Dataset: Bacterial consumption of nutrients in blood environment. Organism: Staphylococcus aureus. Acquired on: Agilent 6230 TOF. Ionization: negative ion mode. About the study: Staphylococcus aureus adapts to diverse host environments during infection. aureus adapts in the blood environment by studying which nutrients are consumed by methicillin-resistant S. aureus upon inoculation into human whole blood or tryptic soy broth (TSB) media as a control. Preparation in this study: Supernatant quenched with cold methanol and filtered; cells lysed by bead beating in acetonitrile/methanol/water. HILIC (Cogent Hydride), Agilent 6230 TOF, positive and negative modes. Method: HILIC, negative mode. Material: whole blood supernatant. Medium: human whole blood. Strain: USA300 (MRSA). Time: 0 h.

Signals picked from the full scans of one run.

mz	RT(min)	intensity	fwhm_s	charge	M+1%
326.909	14.07	7.6e3	57	-	-
398.899	14.08	6.7e3	30	-	-
544.836	14.12	6.9e3	31	-	-
192.971	14.13	1.7e4	85	-	-
430.867	14.15	6.5e3	76	-	-
281.005	14.17	6.9e3	7	-	-
196.949	14.18	1.1e4	50	-	-
111.862	14.20	1.4e4	22	-	-
1037.999	14.22	9.2e3	29	-	-
476.852	14.23	6.7e3	10	-	-
284.929	14.23	6.4e3	12	-	-
196.951	14.27	8.8e3	10	-	-
1022.573	14.30	9.5e3	16	-	-
262.925	14.30	7.0e3	31	-	-
235.951	14.33	6.6e3	21	-	-
240.940	14.35	7.4e3	9	-	-
90.126	14.38	1.8e4	5	-	-
178.952	14.40	1.2e4	12	-	-
137.002	14.40	9.6e3	26	-	-
234.913	14.40	7.6e3	76	-	-
135.971	14.42	1.2e4	143	-	-
120.038	14.43	1.9e4	159	-	-
294.889	14.43	6.7e3	41	-	-
222.953	14.45	9.5e3	25	-	-
266.936	14.47	6.4e3	20	-	-
258.926	14.50	7.4e3	6	-	-
160.974	14.52	9.7e3	32	-	-
235.949	14.52	7.4e3	12	-	-
262.925	14.52	6.7e3	11	-	-
235.034	14.53	8.2e3	86	-	-
284.929	14.57	6.5e3	28	-	-
178.955	14.58	1.3e4	6	-	-
91.571	14.58	8.8e3	8	-	-
220.958	14.62	1.0e4	47	-	-
656.878	14.62	1.0e4	198	-	-
175.965	14.65	7.0e3	24	-	-
368.895	14.68	9.8e3	162	-	-
540.828	14.70	7.0e3	79	-	-
294.948	14.72	7.0e3	61	-	-
192.970	14.73	1.5e4	16	-	-
